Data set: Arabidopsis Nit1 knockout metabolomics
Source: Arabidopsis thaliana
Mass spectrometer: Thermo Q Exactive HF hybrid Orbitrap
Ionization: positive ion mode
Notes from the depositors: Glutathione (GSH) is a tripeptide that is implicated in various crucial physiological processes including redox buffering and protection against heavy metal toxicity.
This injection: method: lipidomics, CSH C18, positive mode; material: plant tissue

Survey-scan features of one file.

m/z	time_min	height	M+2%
223.6393	6.18	3.2e6	-
994.6651	6.18	2.5e6	35
1008.6820	6.18	9.7e5	-
886.2426	6.18	9.2e5	-
900.9348	6.18	9.1e5	-
834.5307	6.18	7.9e5	-
893.0531	6.18	6.3e5	-
223.1303	6.18	6.2e5	-
887.2326	6.18	6.1e5	-
878.5212	6.18	5.6e5	-
1010.6854	6.18	5.4e5	-
615.2463	6.19	5.5e5	-
1009.6846	6.20	7.1e5	-
721.5577	6.21	1.0e6	-
304.2128	6.21	6.4e5	-
852.6711	6.21	6.0e5	-
1088.7062	6.21	5.5e5	-
937.5305	6.21	5.1e5	-
838.6575	6.21	2.4e6	-
751.5511	6.21	1.3e6	-
750.6674	6.21	1.2e6	-
684.2040	6.21	5.3e5	-
568.4279	6.22	1.1e6	-
844.6075	6.23	4.0e6	-
870.6222	6.23	1.2e6	-
214.1007	6.24	1.1e6	-
990.7088	6.24	5.9e5	-
814.6331	6.25	3.5e6	19
448.8410	6.25	5.7e5	-
871.6252	6.26	6.8e5	-
846.6142	6.26	6.1e5	-
939.5488	6.27	1.2e6	36
746.5707	6.27	7.4e5	-
748.6162	6.27	5.5e5	-
714.6569	6.27	6.6e5	-
543.4932	6.28	1.4e6	12
203.1797	6.28	1.4e6	-
217.1952	6.28	1.2e6	-
766.6520	6.28	8.5e5	-
149.1327	6.28	8.5e5	-
826.6781	6.28	8.4e5	25
285.2581	6.28	7.4e5	-
339.3052	6.28	7.2e5	-
597.5402	6.28	6.8e5	-
214.1057	6.28	6.4e5	-
421.3837	6.28	6.1e5	-
327.3050	6.28	5.7e5	-
259.2423	6.28	5.7e5	-
135.1170	6.28	5.7e5	-
749.6239	6.28	5.5e6	20
760.6993	6.28	2.5e6	16
759.6773	6.28	1.0e6	-
800.6603	6.28	8.4e5	22
552.4330	6.28	7.8e5	-
475.4306	6.28	7.4e5	-
907.5350	6.29	1.4e6	21
810.6016	6.29	7.8e5	-
189.1640	6.29	6.3e5	-
353.3208	6.29	6.1e5	-
789.6168	6.30	3.2e6	22
866.5899	6.30	6.1e5	-
848.2726	6.31	6.2e5	66
552.5149	6.31	1.1e6	-
313.2740	6.32	4.8e6	-
638.5736	6.32	4.0e6	11
337.2740	6.32	3.9e6	-
631.4709	6.32	2.1e6	13
753.6191	6.32	2.0e6	16
593.5148	6.32	1.8e6	6
152.6324	6.32	1.3e6	-
152.6364	6.32	8.5e5	-
782.6461	6.32	7.1e5	-
683.4841	6.32	6.7e5	-
263.2372	6.32	6.0e5	-
673.4559	6.32	5.6e5	-
152.8832	6.32	5.5e5	-
131.1633	6.33	9.9e5	-
271.2424	6.33	8.5e5	-
867.5429	6.33	6.9e5	13
931.5952	6.36	5.8e5	-
301.1414	6.38	3.9e6	-
641.5124	6.38	4.5e6	11
413.2668	6.38	8.5e5	-
878.6703	6.39	1.7e6	22
214.0803	6.40	1.6e6	-
131.1626	6.40	1.6e6	-
852.6552	6.41	2.6e6	17
830.6731	6.41	2.1e6	16
794.5688	6.41	1.6e6	15
856.6889	6.41	1.5e6	-
407.3678	6.41	8.9e5	-
866.6646	6.41	7.8e5	-
887.5689	6.41	6.2e5	-
619.5483	6.41	5.9e5	-
1047.6982	6.42	5.5e5	-
840.6495	6.43	1.8e6	16
753.6180	6.43	1.5e6	19
892.6083	6.43	1.2e6	-
1021.6819	6.43	1.0e6	-
896.6220	6.43	7.0e5	21
870.6234	6.44	5.2e6	16
748.6614	6.44	4.3e6	16
891.5654	6.44	1.2e6	-
339.3052	6.44	7.8e5	-
279.1529	6.44	5.9e5	-
545.5091	6.45	4.1e6	11
131.1626	6.46	1.5e6	-
652.6727	6.46	6.7e5	-
892.5356	6.48	5.4e6	-
915.5258	6.48	4.8e6	38
552.5147	6.48	1.1e6	-
223.3818	6.48	8.4e5	-
223.6324	6.48	5.8e5	-
980.6485	6.49	8.8e5	41
918.5300	6.49	7.0e5	-
562.5356	6.49	5.5e5	-
875.5703	6.49	5.2e5	-
862.6181	6.51	1.4e6	-
686.6462	6.51	5.5e5	-
141.0006	6.52	4.2e6	-
214.1017	6.52	1.2e6	-
641.5126	6.53	4.7e6	10
863.6213	6.53	8.9e5	-
568.4284	6.54	2.7e6	-
880.6304	6.54	1.5e6	23
781.5815	6.54	6.8e5	-
902.6115	6.54	6.0e5	23
662.5728	6.54	1.2e6	-
858.6236	6.54	8.8e5	15
667.5280	6.54	8.2e5	-
854.6649	6.54	7.9e5	-
191.0706	6.54	5.5e5	-
569.4356	6.55	5.3e6	10
165.1277	6.55	4.0e6	-
696.5916	6.55	3.2e6	12
730.6511	6.55	2.3e6	-
701.5488	6.55	1.3e6	5
413.2667	6.55	1.0e6	-
301.1414	6.56	4.2e6	2
737.6220	6.57	4.2e6	18
679.4323	6.57	2.1e6	11
617.6028	6.57	1.1e6	17
782.6460	6.57	1.0e6	-
760.6994	6.57	7.9e5	21
787.6015	6.57	6.0e5	-
800.6573	6.58	2.7e6	-
805.6134	6.58	1.3e6	-
759.6791	6.58	5.1e5	-
434.8254	6.59	5.2e5	-
753.6179	6.60	1.8e6	20
824.6179	6.60	1.7e6	19
748.6612	6.61	4.2e6	16
798.6023	6.61	3.9e6	13
702.6023	6.61	2.8e6	11
848.6597	6.61	1.7e6	14
826.6778	6.61	1.4e6	29
807.5944	6.61	7.7e5	-
654.6044	6.61	3.4e6	11
363.2688	6.61	1.5e6	-
676.5854	6.61	1.4e6	-
821.5881	6.61	5.9e5	-
131.1630	6.62	1.4e6	-
695.6139	6.63	3.7e6	-
562.5356	6.63	1.8e6	10
735.6068	6.63	1.4e6	-
820.5852	6.63	1.3e6	-
327.3050	6.63	1.3e6	-
585.5016	6.63	7.6e5	-
822.6447	6.63	7.4e5	-
285.2581	6.63	7.3e5	-
635.6137	6.64	9.0e5	-
807.6305	6.64	6.2e5	-
675.6062	6.64	6.0e5	-
802.6696	6.64	5.5e5	-
629.5128	6.65	7.3e5	-
624.5571	6.66	1.3e6	11
578.6610	6.66	5.6e5	-
279.1527	6.67	5.2e5	-
766.6526	6.68	3.6e6	-
812.6940	6.68	2.9e6	-
407.3677	6.68	1.4e6	-
805.5898	6.68	1.3e6	-
667.5456	6.68	1.1e6	17
339.3052	6.68	1.1e6	-
151.0756	6.68	9.8e5	-
205.1226	6.68	9.6e5	-
271.2424	6.68	8.9e5	-
489.3737	6.68	8.7e5	-
788.6090	6.68	8.6e5	-
1024.7480	6.68	8.3e5	-
557.4363	6.68	7.3e5	-
748.6160	6.68	6.0e5	-
196.1616	6.68	5.5e5	-
191.1069	6.69	3.0e6	-
599.4828	6.69	1.1e6	-
475.4309	6.69	1.1e6	-
531.4207	6.69	1.0e6	-
421.3106	6.69	8.2e5	-
217.1951	6.69	6.8e5	-
395.3679	6.69	6.6e5	-
